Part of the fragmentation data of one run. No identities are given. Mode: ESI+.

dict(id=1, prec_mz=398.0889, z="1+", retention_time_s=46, peak_list={398.0887: 1.000, 199.0163: 0.208, 301.0363: 0.195, 283.0247: 0.083, 312.3762: 0.081, 182.0138: 0.055, 78.1052: 0.054, 78.1009: 0.048, 309.0405: 0.046, 78.0889: 0.040, 216.0202: 0.040, 78.1091: 0.035, 201.0305: 0.033, 78.0941: 0.031, 302.8521: 0.030, 291.0310: 0.030, 224.9970: 0.028, 157.9902: 0.028, 228.0189: 0.028, 157.0069: 0.028, 131.9749: 0.027, 241.0145: 0.027})

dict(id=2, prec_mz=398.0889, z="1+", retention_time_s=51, peak_list={398.0885: 1.000, 199.0170: 0.157, 301.0359: 0.132, 283.0257: 0.063, 157.9900: 0.061, 333.0244: 0.047, 313.0376: 0.046, 224.9959: 0.044, 309.0414: 0.042, 210.0080: 0.037, 216.0195: 0.030, 291.0302: 0.030, 184.0056: 0.028, 327.0558: 0.024, 270.0540: 0.024, 337.0635: 0.022, 90.9491: 0.022, 302.8559: 0.022, 132.9818: 0.022, 393.0957: 0.020, 78.1095: 0.019})

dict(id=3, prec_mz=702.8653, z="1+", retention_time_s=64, peak_list={226.9516: 1.000, 158.9642: 0.526, 90.9772: 0.406, 362.9263: 0.188, 430.9142: 0.062, 294.9389: 0.041})

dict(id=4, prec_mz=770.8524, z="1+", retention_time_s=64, peak_list={226.9516: 1.000, 158.9642: 0.462, 90.9772: 0.386, 362.9264: 0.188, 430.9137: 0.108})

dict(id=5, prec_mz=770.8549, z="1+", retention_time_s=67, peak_list={226.9515: 1.000, 158.9642: 0.532, 90.9772: 0.373, 362.9268: 0.191, 430.9125: 0.139})

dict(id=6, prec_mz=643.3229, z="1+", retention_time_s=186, peak_list={643.3248: 1.000, 543.3084: 0.326, 508.2729: 0.117, 525.2982: 0.067, 426.1808: 0.058, 490.2571: 0.051, 525.2177: 0.050, 443.2097: 0.049, 625.3190: 0.045, 425.1960: 0.039, 507.2865: 0.031, 97.9169: 0.027, 279.2869: 0.026})

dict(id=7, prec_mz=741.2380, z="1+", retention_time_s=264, peak_list={741.2379: 1.000, 398.0879: 0.274, 569.1544: 0.211, 370.0923: 0.145, 201.0337: 0.111, 455.1078: 0.103, 541.1630: 0.098, 289.9857: 0.093, 199.0178: 0.089, 713.2407: 0.085, 302.2784: 0.077, 266.0260: 0.069, 112.0764: 0.066, 243.0180: 0.064, 158.8975: 0.060, 282.0118: 0.059})

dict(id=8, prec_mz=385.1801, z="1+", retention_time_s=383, peak_list={385.1822: 1.000, 344.1362: 0.174, 312.7432: 0.121, 312.7757: 0.106, 195.0638: 0.085, 213.0741: 0.074, 282.2436: 0.070, 299.1084: 0.067, 281.1006: 0.062, 312.7081: 0.055, 312.6646: 0.054, 310.3025: 0.049, 85.1108: 0.047, 365.9836: 0.046, 137.0238: 0.046, 314.7842: 0.045})

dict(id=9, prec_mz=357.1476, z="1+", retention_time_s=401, peak_list={211.1310: 1.000, 357.1471: 0.892, 169.0481: 0.135, 312.7418: 0.135, 312.7749: 0.091, 187.0578: 0.090, 312.7067: 0.072, 90.9775: 0.060, 192.0929: 0.049, 77.0755: 0.044})

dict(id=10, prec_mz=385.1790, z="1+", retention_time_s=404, peak_list={385.1797: 1.000, 344.1370: 0.132, 312.7651: 0.115, 312.7990: 0.100, 312.7305: 0.066, 137.0239: 0.062, 374.4403: 0.044, 208.2373: 0.042, 140.0014: 0.042, 330.9904: 0.040, 249.0087: 0.037})

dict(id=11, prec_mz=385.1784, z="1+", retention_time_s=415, peak_list={385.1792: 1.000, 344.1351: 0.124, 312.7638: 0.112, 312.7339: 0.103, 137.0230: 0.080, 260.1429: 0.054, 95.0240: 0.052, 104.9070: 0.051, 226.1236: 0.050, 312.2949: 0.050, 116.8799: 0.050, 111.8559: 0.047})

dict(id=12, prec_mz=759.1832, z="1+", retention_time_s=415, peak_list={759.1841: 1.000, 623.1674: 0.906, 405.1225: 0.481, 404.1143: 0.291, 348.0644: 0.281, 540.1317: 0.126, 361.0971: 0.110, 365.0659: 0.087, 347.0563: 0.070, 194.0815: 0.068, 137.0234: 0.062, 308.0108: 0.055, 321.0804: 0.039, 471.1341: 0.038, 389.0934: 0.037})

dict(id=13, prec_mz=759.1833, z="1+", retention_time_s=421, peak_list={759.1838: 1.000, 623.1664: 0.874, 405.1230: 0.457, 348.0654: 0.273, 404.1145: 0.239, 361.0987: 0.078, 312.7553: 0.076, 540.1334: 0.066, 137.0233: 0.062, 312.7251: 0.055, 347.0562: 0.045, 443.1017: 0.043, 432.1041: 0.043, 387.0751: 0.043, 389.0907: 0.043, 365.0677: 0.040, 141.1018: 0.040, 444.1420: 0.037, 418.1226: 0.036})

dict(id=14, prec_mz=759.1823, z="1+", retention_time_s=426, peak_list={759.1860: 1.000, 623.1665: 0.920, 405.1223: 0.340, 404.1164: 0.197, 348.0656: 0.175, 347.0555: 0.106, 471.1298: 0.087, 308.0089: 0.085, 528.8573: 0.078, 361.0992: 0.074, 194.0819: 0.072, 278.9376: 0.071, 184.2079: 0.065, 137.0237: 0.064, 468.1100: 0.064, 164.0890: 0.064, 315.9764: 0.063, 302.9904: 0.060})

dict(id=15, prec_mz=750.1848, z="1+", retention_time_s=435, peak_list={750.1909: 1.000, 513.1246: 0.487, 531.1373: 0.200, 141.1021: 0.078, 76.0157: 0.052})

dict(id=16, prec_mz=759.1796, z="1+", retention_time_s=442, peak_list={759.1838: 1.000, 623.1672: 0.785, 405.1230: 0.410, 404.1143: 0.273, 348.0648: 0.249, 347.0578: 0.102, 540.1343: 0.100, 361.0968: 0.074, 137.0236: 0.072, 365.0690: 0.067, 194.0819: 0.055, 312.7545: 0.049, 605.1588: 0.048, 431.1042: 0.046, 312.7261: 0.043, 308.0093: 0.042, 471.1346: 0.039, 387.0768: 0.037, 374.0799: 0.035, 469.1412: 0.033, 348.1037: 0.032})

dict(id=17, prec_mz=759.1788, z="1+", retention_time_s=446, peak_list={759.1832: 1.000, 623.1678: 0.717, 405.1231: 0.379, 348.0647: 0.251, 404.1143: 0.233, 540.1302: 0.098, 361.0988: 0.081, 347.0571: 0.077, 194.0808: 0.066, 365.0685: 0.050, 137.0238: 0.047, 568.1259: 0.042, 431.1030: 0.041, 488.1503: 0.037, 374.0803: 0.036, 192.0664: 0.036, 387.0784: 0.034, 322.0845: 0.029, 487.1490: 0.029})

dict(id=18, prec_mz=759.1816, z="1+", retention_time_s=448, peak_list={759.1835: 1.000, 623.1671: 0.831, 405.1229: 0.399, 404.1144: 0.275, 348.0643: 0.272, 540.1297: 0.099, 361.0981: 0.097, 347.0572: 0.076, 365.0681: 0.072, 137.0238: 0.062, 387.0778: 0.058, 194.0819: 0.057, 568.1214: 0.048, 308.0096: 0.046, 443.1050: 0.043, 432.1061: 0.043, 431.1028: 0.041, 605.1598: 0.041, 321.0782: 0.037, 471.1357: 0.036, 204.0799: 0.036, 192.0658: 0.034})

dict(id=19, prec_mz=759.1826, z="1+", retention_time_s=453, peak_list={759.1829: 1.000, 623.1679: 0.749, 405.1231: 0.383, 348.0646: 0.244, 404.1139: 0.200, 361.0953: 0.098, 347.0562: 0.094, 194.0814: 0.083, 365.0670: 0.077, 308.0099: 0.059, 540.1283: 0.058, 432.1046: 0.046, 141.1021: 0.046, 488.1561: 0.041, 137.0237: 0.040, 278.2178: 0.038, 674.0065: 0.038, 399.0768: 0.037, 387.0760: 0.037, 389.8734: 0.036})

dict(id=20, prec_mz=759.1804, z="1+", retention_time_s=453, peak_list={759.1834: 1.000, 623.1678: 0.713, 405.1223: 0.458, 404.1130: 0.263, 348.0652: 0.227, 540.1302: 0.117, 361.0968: 0.086, 471.1352: 0.080, 137.0241: 0.063, 141.1028: 0.061, 192.0663: 0.058, 365.0664: 0.058, 347.0584: 0.051, 546.7056: 0.050, 180.8501: 0.038})

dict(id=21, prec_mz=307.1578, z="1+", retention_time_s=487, peak_list={229.0015: 1.000, 307.1577: 0.470, 214.9858: 0.435, 257.0329: 0.313, 213.0067: 0.276, 255.0539: 0.214, 219.9886: 0.174, 247.0123: 0.161, 197.0120: 0.128, 230.9803: 0.114, 239.0589: 0.105, 261.0151: 0.103, 225.0427: 0.099, 241.0386: 0.098, 267.0896: 0.091, 203.0276: 0.085, 248.9916: 0.083, 283.0852: 0.083, 232.9968: 0.082, 198.9920: 0.063, 149.0239: 0.062, 205.0080: 0.042})

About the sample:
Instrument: Q Exactive
This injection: run type: standard; material: siderophore standard mixture
Data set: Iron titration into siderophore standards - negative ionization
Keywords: siderophore, negative ionization mode, iron-binding, metal-binding
MassIVE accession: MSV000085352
